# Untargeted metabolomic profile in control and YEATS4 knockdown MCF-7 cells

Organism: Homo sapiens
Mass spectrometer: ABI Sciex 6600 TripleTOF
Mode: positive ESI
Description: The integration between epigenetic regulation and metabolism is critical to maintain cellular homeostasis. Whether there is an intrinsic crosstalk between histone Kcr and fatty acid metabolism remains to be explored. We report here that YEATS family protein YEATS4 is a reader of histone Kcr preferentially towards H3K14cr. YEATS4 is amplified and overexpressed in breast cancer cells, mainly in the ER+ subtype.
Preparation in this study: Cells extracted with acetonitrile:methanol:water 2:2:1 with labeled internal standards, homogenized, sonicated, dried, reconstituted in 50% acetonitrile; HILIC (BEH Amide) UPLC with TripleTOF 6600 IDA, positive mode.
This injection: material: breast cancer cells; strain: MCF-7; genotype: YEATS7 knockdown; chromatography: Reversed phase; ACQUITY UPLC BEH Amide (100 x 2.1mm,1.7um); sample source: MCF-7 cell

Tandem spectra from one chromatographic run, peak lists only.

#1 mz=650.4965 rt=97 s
509.462 9
310.752 4
298.784 4
272.867 4
256.311 4
244.215 4
243.956 4
243.752 4
185.084 7
184.080 100
159.123 4
144.065 4
133.103 4
132.090 7
131.092 4
119.087 4
95.927 4
91.053 4
89.065 4
82.072 4
67.055 4
53.026 4

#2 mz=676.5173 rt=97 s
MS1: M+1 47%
676.521 34
535.497 1
184.080 100
125.004 2
86.099 1

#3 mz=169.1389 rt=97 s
169.142 12
151.064 100
123.069 24
122.067 18
115.058 12
113.073 12
112.055 12
111.060 12
107.070 12
98.054 18
96.048 53
95.073 18
94.070 24
81.047 82
69.038 12
68.059 18
67.054 18
57.071 24
56.055 6
55.016 6
54.036 6
41.037 6

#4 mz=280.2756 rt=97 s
226.925 4
202.052 16
201.054 7
150.033 100
149.028 73
121.035 4
109.099 2
102.946 2
101.069 6
100.119 2
97.059 2
96.026 2
95.085 4
89.062 2
87.047 4
82.067 4
65.042 4
59.054 2
58.075 6
57.070 23
43.019 4
41.042 4

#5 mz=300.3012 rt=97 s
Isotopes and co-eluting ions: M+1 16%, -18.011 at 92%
282.291 24
264.283 9
252.279 10
138.075 3
137.069 6
136.066 100
121.103 3
109.101 4
107.090 5
95.089 6
93.073 5
86.063 4
83.087 4
81.073 5
69.073 6
67.055 4
63.008 4
57.071 4
56.051 5
55.056 5
45.034 2
43.056 3

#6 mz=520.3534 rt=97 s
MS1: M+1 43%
503.333 19
446.275 19
282.291 28
264.274 28
260.874 19
246.898 19
221.143 19
201.160 9
200.033 9
197.063 9
183.782 9
177.120 19
175.203 9
171.981 9
169.921 9
165.020 9
138.050 9
136.067 37
133.089 56
131.073 19
89.062 100
51.973 19

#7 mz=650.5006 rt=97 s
339.310 4
335.116 4
295.052 8
280.158 4
274.797 4
258.146 4
238.988 4
190.150 4
187.844 4
184.082 100
181.102 4
164.160 4
162.819 4
158.912 4
154.161 4
150.091 4
145.860 4
137.081 4
135.066 4
131.137 4
104.111 8
93.072 8

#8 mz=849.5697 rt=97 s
832.618 25
831.584 38
675.045 25
650.519 25
312.938 12
249.053 12
246.939 12
233.033 12
231.992 12
231.836 12
222.212 12
221.139 12
216.991 12
213.252 12
212.842 12
208.899 12
206.867 12
203.878 12
193.882 12
192.906 12
185.086 25
184.080 100

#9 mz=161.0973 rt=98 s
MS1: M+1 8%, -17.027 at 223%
144.068 1
116.073 1
84.047 100
59.049 2
56.051 11
41.039 6

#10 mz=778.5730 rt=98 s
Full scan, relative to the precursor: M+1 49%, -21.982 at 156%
778.571 100
637.546 1
184.079 69
86.098 1

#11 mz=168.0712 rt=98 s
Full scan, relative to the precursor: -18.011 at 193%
168.070 3
150.058 88
148.042 2
138.058 1
122.064 51
110.063 2
106.067 15
95.051 3
94.068 100
93.059 4
81.035 2
79.060 4
78.036 2
77.040 8
67.055 45
65.042 7
53.041 11
42.035 1
41.039 4

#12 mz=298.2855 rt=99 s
145.035 1
136.065 100
97.031 1
75.028 3
61.012 4

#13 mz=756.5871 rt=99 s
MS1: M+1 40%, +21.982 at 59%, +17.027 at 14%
756.584 100
185.082 1
184.079 72
136.065 1
86.098 1

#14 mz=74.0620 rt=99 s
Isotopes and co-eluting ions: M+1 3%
74.064 13
59.038 30
58.033 13
57.034 79
56.564 6
56.051 100
53.998 10
53.014 10
51.112 3
50.586 3
47.913 3
46.603 3
46.068 16
45.961 3
45.034 48
44.907 3
44.713 3
44.050 21
43.019 50
42.035 44
41.002 13
40.006 3

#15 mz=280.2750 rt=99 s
262.194 4
202.057 16
201.052 8
150.031 100
149.029 88
122.042 4
101.063 4
94.068 4
87.051 2
82.050 2
77.031 2
75.023 2
67.036 2
66.040 2
65.041 4
59.052 4
58.074 8
57.071 34
55.056 2
43.019 4
41.040 4
40.028 2

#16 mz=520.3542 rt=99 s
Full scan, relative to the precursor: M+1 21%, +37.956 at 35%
505.854 8
503.329 16
459.309 12
415.275 8
307.208 8
221.149 12
178.920 8
177.118 40
175.104 8
168.123 4
160.051 4
156.988 4
156.811 4
150.019 4
149.031 4
148.820 8
147.071 4
133.090 100
99.046 12
89.063 73
87.047 12
45.034 8

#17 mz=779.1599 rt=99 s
638.544 2
185.084 9
184.081 100
125.005 2
86.098 3

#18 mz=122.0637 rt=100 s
107.077 100
106.067 50
95.954 50
95.063 100
93.061 50
79.055 100
77.038 50
67.059 50
66.045 25
65.092 25
61.043 25
58.039 25
57.931 25
57.045 25
56.051 75
54.033 25
53.041 75
50.900 25
45.016 25
43.056 25
42.033 50
41.042 25

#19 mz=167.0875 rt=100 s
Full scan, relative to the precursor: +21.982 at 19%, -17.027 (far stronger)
150.060 77
149.075 38
138.061 10
122.064 100
121.078 36
108.048 10
107.049 10
106.070 10
104.052 16
96.047 10
94.067 100
93.059 21
81.070 10
80.058 16
78.037 10
77.042 10
73.918 10
67.056 80
65.042 16
53.042 10
46.933 10
42.036 10

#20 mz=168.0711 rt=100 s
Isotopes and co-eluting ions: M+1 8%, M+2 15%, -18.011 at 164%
168.072 2
150.060 100
148.042 3
122.062 56
106.069 17
95.053 2
94.067 89
93.059 3
81.034 1
79.057 5
78.036 1
77.038 7
67.055 42
65.038 7
53.041 6
42.035 1
41.041 3

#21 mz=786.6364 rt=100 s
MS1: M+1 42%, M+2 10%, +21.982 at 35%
786.634 100
184.079 47
86.098 1

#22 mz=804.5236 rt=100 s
786.630 100
745.523 2
184.077 64
86.099 1

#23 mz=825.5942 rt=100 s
825.591 23
808.547 3
807.608 10
804.583 100
802.122 3
793.472 3
766.532 5
761.490 3
745.584 3
550.507 3
281.945 2
262.075 2
208.827 2
191.982 2
189.981 2
186.094 2
185.099 2
184.081 35
182.891 2
177.987 2
175.039 2
105.937 3

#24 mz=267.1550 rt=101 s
267.153 11
249.141 7
239.168 13
237.144 17
209.146 25
192.122 5
167.097 22
150.069 7
139.103 13
128.076 5
124.090 14
123.083 30
122.074 100
101.061 8
100.075 4
98.987 33
95.086 4
91.056 4
88.079 5
87.047 4
81.046 51
57.073 4

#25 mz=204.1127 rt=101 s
159.089 40
144.070 40
133.054 80
132.048 40
131.071 100
122.065 40
100.112 40
94.068 60
87.999 20
86.987 20
85.013 20
81.072 40
79.057 20
73.012 20
67.050 20
58.997 80
57.973 20
55.054 20
49.059 20
45.054 40
44.053 20
43.006 20

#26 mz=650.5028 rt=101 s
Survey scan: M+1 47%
650.496 36
595.342 10
283.313 10
256.257 5
235.162 5
231.876 5
227.014 5
221.910 10
218.897 5
184.081 100
170.097 5
159.922 5
159.128 5
133.905 5
115.921 5
109.030 5
93.073 10
58.994 5
54.067 5
51.984 5
47.906 5
43.921 5

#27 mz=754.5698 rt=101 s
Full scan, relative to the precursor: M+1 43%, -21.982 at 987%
754.568 100
746.601 6
695.487 2
184.079 67
86.098 1

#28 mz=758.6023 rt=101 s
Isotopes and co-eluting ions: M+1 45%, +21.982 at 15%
758.599 100
184.079 90

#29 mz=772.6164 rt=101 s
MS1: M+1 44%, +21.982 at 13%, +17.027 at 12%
772.614 62
758.603 100
184.079 72

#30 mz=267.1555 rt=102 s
267.158 25
249.146 10
239.161 17
237.144 56
209.147 26
192.120 8
167.099 41
139.100 23
128.077 8
124.087 32
123.083 52
122.075 100
118.086 13
110.075 10
101.061 8
100.115 8
98.986 39
81.048 58
59.052 5
55.045 5
54.038 5
46.916 5

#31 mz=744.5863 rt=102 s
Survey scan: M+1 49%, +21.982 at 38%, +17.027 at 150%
744.588 100
603.560 7
184.080 92
86.096 1

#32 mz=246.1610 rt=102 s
229.132 16
200.158 20
142.162 92
120.017 12
116.053 26
105.002 24
101.044 32
95.086 12
90.042 12
88.025 12
87.027 62
83.086 45
81.071 82
79.057 27
76.026 24
74.007 16
69.073 100
67.056 54
58.998 60
57.075 12
55.054 53
44.050 12

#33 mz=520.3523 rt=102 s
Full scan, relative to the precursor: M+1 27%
520.359 9
503.336 19
459.303 9
265.172 9
179.135 5
177.116 30
176.999 5
175.080 5
165.815 5
142.165 14
135.089 5
134.022 5
133.090 79
131.068 5
130.079 5
129.911 5
129.020 5
121.097 5
117.089 5
89.061 100
87.044 14
45.033 19

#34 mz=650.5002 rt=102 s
650.497 30
312.925 4
296.723 2
290.237 2
271.735 2
265.170 2
255.169 2
248.073 2
242.978 2
204.118 2
202.235 2
188.871 2
185.796 2
185.090 2
184.074 100
177.785 2
162.988 2
160.071 2
152.927 2
148.959 2
145.048 2
142.984 2

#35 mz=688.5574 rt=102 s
688.559 5
650.497 2
547.643 1
547.491 100
545.812 1
483.776 1
452.297 2
434.296 1
311.267 2
302.686 1
280.273 3
266.322 1
237.229 2
184.076 14
149.136 1
121.103 1
95.088 1

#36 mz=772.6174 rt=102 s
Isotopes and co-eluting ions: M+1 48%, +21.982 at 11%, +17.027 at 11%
772.615 67
758.600 100
184.080 77
86.099 1

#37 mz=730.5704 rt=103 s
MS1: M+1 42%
730.569 79
184.080 100

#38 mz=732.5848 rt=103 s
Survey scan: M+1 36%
732.584 94
730.573 3
184.080 100

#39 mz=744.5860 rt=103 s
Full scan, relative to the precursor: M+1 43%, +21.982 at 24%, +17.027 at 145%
744.584 95
732.584 44
603.560 7
184.080 100
86.099 1

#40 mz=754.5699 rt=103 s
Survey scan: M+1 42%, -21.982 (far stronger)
754.569 100
744.584 4
695.488 2
571.494 1
184.080 64
86.098 1

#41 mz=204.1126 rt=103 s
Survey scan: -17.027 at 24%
158.082 21
133.051 78
132.048 29
131.073 100
130.066 29
105.003 29
104.056 14
100.113 46
88.021 14
86.991 29
83.090 14
81.072 59
79.057 14
76.026 14
74.007 14
73.011 36
70.029 14
61.010 14
58.996 82
55.057 29
44.052 14
41.038 14

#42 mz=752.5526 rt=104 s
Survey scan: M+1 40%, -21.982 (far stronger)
752.551 100
693.473 8
611.527 4
569.477 2
547.501 1
184.080 57
146.986 1
86.096 1

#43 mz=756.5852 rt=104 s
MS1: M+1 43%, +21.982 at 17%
756.585 100
184.080 81

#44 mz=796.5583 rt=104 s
796.552 24
778.564 1
756.589 100
737.468 6
655.586 1
185.080 1
184.080 38
86.099 1

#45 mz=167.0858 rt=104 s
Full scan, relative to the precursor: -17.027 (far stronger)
150.055 54
149.074 29
148.065 4
134.054 4
122.062 84
121.080 16
108.047 8
106.065 5
104.052 6
95.054 6
94.067 100
93.060 10
81.035 4
80.050 23
78.036 7
77.040 13
68.051 3
67.055 50
65.042 7
53.040 15
42.034 8
41.039 3

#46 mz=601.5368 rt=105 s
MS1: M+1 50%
578.359 50
576.353 50
562.056 50
549.786 50
460.349 50
383.228 50
379.383 50
365.162 50
344.004 100
340.304 50
331.007 50
319.275 100
275.097 50
257.904 50
206.879 50
192.877 50
177.119 50
139.152 50
123.114 50
97.105 50
95.084 50
81.050 50

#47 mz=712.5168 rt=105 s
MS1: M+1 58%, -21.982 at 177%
712.514 11
601.553 6
571.491 100
366.142 2
361.281 2
345.400 2
339.284 2
336.112 2
311.277 2
285.250 11
269.241 4
233.978 2
212.071 2
184.089 2
175.065 2
97.103 4
87.098 2
81.077 2
65.891 2
55.083 2
52.023 2
42.961 2

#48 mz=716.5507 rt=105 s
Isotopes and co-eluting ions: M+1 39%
716.556 23
575.527 100
571.495 2
480.315 2
311.270 2
265.266 2
184.078 46
86.100 1

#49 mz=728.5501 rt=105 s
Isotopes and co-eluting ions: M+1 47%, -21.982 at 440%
728.554 86
716.537 4
669.466 3
587.524 2
575.523 21
184.080 100
125.008 1
86.098 2

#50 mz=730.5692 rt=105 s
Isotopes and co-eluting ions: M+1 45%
730.570 73
184.080 100

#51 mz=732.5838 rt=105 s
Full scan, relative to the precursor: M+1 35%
732.584 81
730.570 8
184.080 100

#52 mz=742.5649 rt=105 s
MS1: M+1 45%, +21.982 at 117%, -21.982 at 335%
742.561 6
732.580 100
601.546 8
184.082 51

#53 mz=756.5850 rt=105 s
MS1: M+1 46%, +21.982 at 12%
756.586 100
184.080 81
86.099 1

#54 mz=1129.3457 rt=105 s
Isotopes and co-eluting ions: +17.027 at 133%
1129.349 1
756.586 100
184.082 31

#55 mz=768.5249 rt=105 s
766.207 2
709.441 19
627.559 87
626.560 6
625.540 7
585.516 8
502.313 2
482.338 3
361.289 2
341.319 2
339.305 2
185.080 2
184.080 100
162.963 4
152.156 1
146.985 4
133.107 1
125.002 1
95.085 1
86.103 2
71.073 2
62.054 1

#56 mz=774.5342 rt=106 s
772.257 1
768.582 3
756.582 5
715.458 1
627.556 1
186.082 3
185.078 10
184.080 100
125.002 3
86.096 3

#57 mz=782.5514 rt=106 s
774.625 2
723.518 4
185.082 2
184.080 100
86.099 2

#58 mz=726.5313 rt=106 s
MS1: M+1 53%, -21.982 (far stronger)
726.538 100
718.570 81
667.457 20
585.513 6
577.531 2
543.452 6
521.466 2
498.317 1
439.243 1
184.080 64
146.985 4
125.002 1
86.099 2

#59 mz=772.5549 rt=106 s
726.534 4
184.078 100
86.099 2

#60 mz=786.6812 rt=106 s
772.616 2
185.086 2
184.080 100
86.098 1

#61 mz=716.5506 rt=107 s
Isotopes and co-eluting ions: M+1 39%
716.556 26
575.527 100
480.331 1
308.306 1
184.080 57
86.098 1

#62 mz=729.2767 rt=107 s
716.549 22
670.474 4
588.529 3
575.524 67
545.475 2
185.080 15
184.080 100
146.841 2
125.005 2
86.099 3

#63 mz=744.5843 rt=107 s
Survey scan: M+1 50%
744.585 100
729.552 1
603.557 4
184.080 86
